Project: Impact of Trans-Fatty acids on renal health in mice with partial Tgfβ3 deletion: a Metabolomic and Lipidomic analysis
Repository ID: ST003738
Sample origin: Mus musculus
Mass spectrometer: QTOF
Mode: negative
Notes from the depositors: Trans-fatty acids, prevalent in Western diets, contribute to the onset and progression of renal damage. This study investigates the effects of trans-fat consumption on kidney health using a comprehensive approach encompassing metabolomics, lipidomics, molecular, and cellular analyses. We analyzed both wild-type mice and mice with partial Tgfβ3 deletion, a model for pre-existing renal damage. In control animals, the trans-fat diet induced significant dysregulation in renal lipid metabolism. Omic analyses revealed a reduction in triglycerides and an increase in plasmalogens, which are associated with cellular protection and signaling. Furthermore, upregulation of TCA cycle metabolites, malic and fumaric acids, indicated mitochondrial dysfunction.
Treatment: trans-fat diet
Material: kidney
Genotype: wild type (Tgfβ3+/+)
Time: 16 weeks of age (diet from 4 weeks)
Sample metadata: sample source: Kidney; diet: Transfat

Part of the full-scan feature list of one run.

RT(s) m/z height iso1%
1440 166.923 1.0e3 -
1441 232.892 1.1e3 -
1441 225.915 1.0e3 -
1442 291.882 1.2e3 -
1442 974.932 1.1e3 -
1444 458.862 1.1e3 -
1445 178.950 1.3e3 -
1445 233.941 1.2e3 -
1445 205.985 1.0e3 -
1447 134.988 1.0e3 -
1448 219.951 1.9e3 -
1448 622.770 1.1e3 -
1448 598.849 1.1e3 -
1448 367.900 1.0e3 -
1449 324.886 2.3e3 -
1449 221.025 1.0e3 -
1450 116.986 1.7e3 -
1450 233.945 1.4e3 -
1450 293.877 1.2e3 -
1450 321.889 1.1e3 -
1451 592.836 1.0e3 -
1452 230.912 1.1e3 -
1453 530.866 1.2e3 -
1454 190.888 2.1e3 -
1456 384.935 1.3e3 -
1456 392.883 1.1e3 -
1456 166.866 9.8e2 -
1457 337.870 1.1e3 -
1459 89.918 1.0e3 -
1459 398.883 1.0e3 -
1459 236.948 9.8e2 -
1460 660.819 1.0e3 -
1462 297.827 1.1e3 -
1463 530.865 1.1e3 -
1463 232.892 1.0e3 -
1463 56.944 1.0e3 -
1463 290.934 9.8e2 -
1464 56.964 1.3e3 -
1464 439.816 1.1e3 -
1464 144.921 1.0e3 -
1466 476.830 1.4e3 -
1466 205.985 1.1e3 -
1467 192.891 1.2e3 -
1468 324.889 2.8e3 -
1468 74.954 1.0e3 -
1468 203.891 9.9e2 -
1469 795.952 3.3e3 -
1470 416.848 1.1e3 -
1470 291.884 1.1e3 -
1471 303.862 1.4e3 -
1472 84.939 9.8e2 -
1473 178.950 1.3e3 -
1473 473.283 1.1e3 -
1475 180.859 1.0e3 -
1475 260.864 1.0e3 -
1476 236.949 1.2e3 -
1476 203.889 1.2e3 -
1476 337.873 1.1e3 -
1476 308.906 1.0e3 -
1476 756.954 9.9e2 -
1477 102.975 3.0e3 -
1477 248.885 1.3e3 -
1478 219.960 1.7e3 -
1478 250.982 1.1e3 -
1479 121.029 1.2e3 -
1480 374.953 1.1e3 -
1480 974.931 9.9e2 -
1481 426.889 1.0e3 -
1482 236.927 1.4e3 -
1482 276.896 1.2e3 -
1482 256.934 1.2e3 -
1482 312.172 1.2e3 -
1482 247.935 1.1e3 -
1482 452.847 1.0e3 -
1483 129.976 1.2e3 -
1484 219.871 1.2e3 -
1484 225.915 1.2e3 -
1484 164.837 1.1e3 -
1484 444.007 1.1e3 -
1484 556.813 9.8e2 -
1485 89.918 1.1e3 -
1486 398.884 1.1e3 -
1486 657.746 1.0e3 -
1487 289.936 1.6e3 -
1487 788.946 1.3e3 -
1487 61.989 1.1e3 -
1487 84.939 1.1e3 -
1487 362.943 1.0e3 -
1487 604.797 1.0e3 -
1488 219.951 2.0e3 -
1488 233.942 1.5e3 -
1488 344.862 1.2e3 -
1488 56.964 1.2e3 -
1488 205.985 1.0e3 -
1489 950.945 1.1e3 -
1489 457.787 1.0e3 -
1490 187.888 1.6e3 -
1490 254.987 1.5e3 -
1490 56.943 1.2e3 -
1490 303.861 1.1e3 -
